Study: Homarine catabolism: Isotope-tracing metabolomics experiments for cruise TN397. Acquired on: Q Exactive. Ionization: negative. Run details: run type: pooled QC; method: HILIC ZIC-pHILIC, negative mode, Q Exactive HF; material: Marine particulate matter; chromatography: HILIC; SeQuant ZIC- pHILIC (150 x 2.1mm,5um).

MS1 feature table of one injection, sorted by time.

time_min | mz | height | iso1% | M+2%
5.55 | 214.0800 | 9.5e4 | - | -
5.57 | 114.9353 | 1.3e5 | - | -
5.57 | 96.0193 | 7.2e4 | - | -
5.57 | 148.0703 | 5.8e4 | - | -
5.57 | 226.9831 | 4.7e4 | - | -
5.57 | 172.0703 | 4.5e4 | - | -
5.58 | 268.9463 | 6.1e4 | - | -
5.58 | 129.0548 | 5.8e4 | - | -
5.60 | 119.0605 | 2.4e5 | - | -
5.60 | 213.0892 | 1.8e5 | - | -
5.60 | 117.0197 | 1.4e5 | - | -
5.60 | 93.0194 | 8.4e4 | - | -
5.60 | 137.0541 | 7.3e4 | - | -
5.60 | 135.0385 | 6.3e4 | - | -
5.60 | 123.0303 | 5.7e4 | - | -
5.60 | 182.0467 | 5.3e4 | - | -
5.60 | 160.0703 | 5.2e4 | - | -
5.61 | 183.0671 | 1.2e5 | - | -
5.61 | 132.0388 | 5.5e4 | - | -
5.61 | 215.0934 | 4.7e4 | - | -
5.63 | 61.0272 | 9.6e4 | - | -
5.66 | 157.0115 | 6.0e4 | - | -
5.67 | 76.9869 | 4.0e5 | - | -
5.67 | 196.0626 | 8.2e4 | - | -
5.67 | 61.0431 | 5.6e4 | - | -
5.69 | 97.0033 | 5.5e4 | - | -
5.69 | 119.0434 | 4.7e4 | - | -
5.72 | 268.9465 | 4.7e4 | - | -
5.74 | 207.0660 | 8.2e4 | - | -
5.74 | 78.9657 | 5.6e4 | - | -
5.74 | 224.0941 | 4.4e4 | - | -
5.75 | 119.0479 | 6.4e4 | - | -
5.75 | 214.1095 | 4.7e4 | - | -
5.75 | 108.0447 | 4.3e4 | - | -
5.77 | 154.9466 | 8.6e4 | - | -
5.77 | 214.0812 | 7.1e4 | - | -
5.77 | 221.1546 | 5.6e4 | - | -
5.77 | 152.0822 | 4.9e4 | - | -
5.78 | 66.0166 | 8.3e4 | - | -
5.78 | 77.9685 | 5.7e4 | - | -
5.78 | 132.0388 | 4.9e4 | - | -
5.80 | 105.9826 | 5.4e4 | - | -
5.81 | 139.9373 | 6.8e4 | - | -
5.81 | 115.0139 | 4.9e4 | - | -
5.83 | 115.0755 | 2.6e5 | - | -
5.83 | 213.0738 | 7.4e4 | - | -
5.84 | 61.0059 | 6.4e4 | - | -
5.84 | 116.9335 | 5.1e4 | - | -
5.88 | 166.0617 | 8.9e4 | - | -
5.88 | 178.0618 | 5.7e4 | - | -
5.88 | 165.0407 | 5.0e4 | - | -
5.89 | 101.0346 | 6.5e4 | - | -
5.89 | 92.0130 | 6.3e4 | - | -
5.89 | 109.9410 | 5.2e4 | - | -
5.89 | 123.0303 | 4.3e4 | - | -
5.91 | 135.9701 | 1.1e5 | - | -
5.91 | 189.0891 | 6.9e4 | - | -
5.92 | 112.0142 | 6.5e4 | - | -
5.92 | 237.0894 | 5.9e4 | - | -
5.94 | 61.0043 | 1.1e5 | - | -
5.95 | 140.9855 | 8.5e4 | - | -
6.00 | 171.1384 | 6.7e4 | - | -
6.00 | 129.0296 | 4.4e4 | - | -
6.01 | 111.0554 | 5.6e5 | - | -
6.01 | 61.0170 | 4.8e5 | - | -
6.01 | 117.0197 | 1.6e5 | - | -
6.01 | 112.0506 | 1.3e5 | - | -
6.01 | 94.0036 | 1.2e5 | - | -
6.01 | 79.0290 | 1.1e5 | - | -
6.01 | 85.0032 | 9.3e4 | - | -
6.01 | 152.0380 | 8.2e4 | - | -
6.01 | 151.0506 | 8.0e4 | - | -
6.01 | 158.0352 | 7.6e4 | - | -
6.01 | 110.0713 | 7.2e4 | - | -
6.01 | 178.0729 | 6.6e4 | - | -
6.01 | 229.0845 | 6.1e4 | - | -
6.01 | 200.0575 | 5.7e4 | - | -
6.01 | 115.0139 | 4.8e4 | - | -
6.01 | 129.0449 | 4.4e4 | - | -
6.01 | 226.9824 | 4.3e4 | - | -
6.01 | 117.0912 | 4.3e4 | - | -
6.03 | 135.0668 | 4.3e5 | - | -
6.03 | 61.0175 | 3.6e5 | - | -
6.03 | 144.0559 | 3.4e5 | - | -
6.03 | 161.0826 | 2.9e5 | - | -
6.03 | 160.0622 | 2.8e5 | - | -
6.03 | 135.0555 | 2.4e5 | - | -
6.03 | 174.0780 | 2.3e5 | - | -
6.03 | 123.0667 | 2.3e5 | - | -
6.03 | 190.0730 | 2.2e5 | - | -
6.03 | 146.0352 | 2.0e5 | - | -
6.03 | 133.0398 | 2.0e5 | - | -
6.03 | 185.0829 | 1.7e5 | - | -
6.03 | 201.0779 | 1.7e5 | - | -
6.03 | 76.0029 | 1.6e5 | - | -
6.03 | 213.0893 | 1.5e5 | - | -
6.03 | 156.0560 | 1.4e5 | - | -
6.03 | 191.0934 | 1.4e5 | - | -
6.03 | 201.0891 | 1.2e5 | - | -
6.03 | 150.0301 | 1.2e5 | - | -
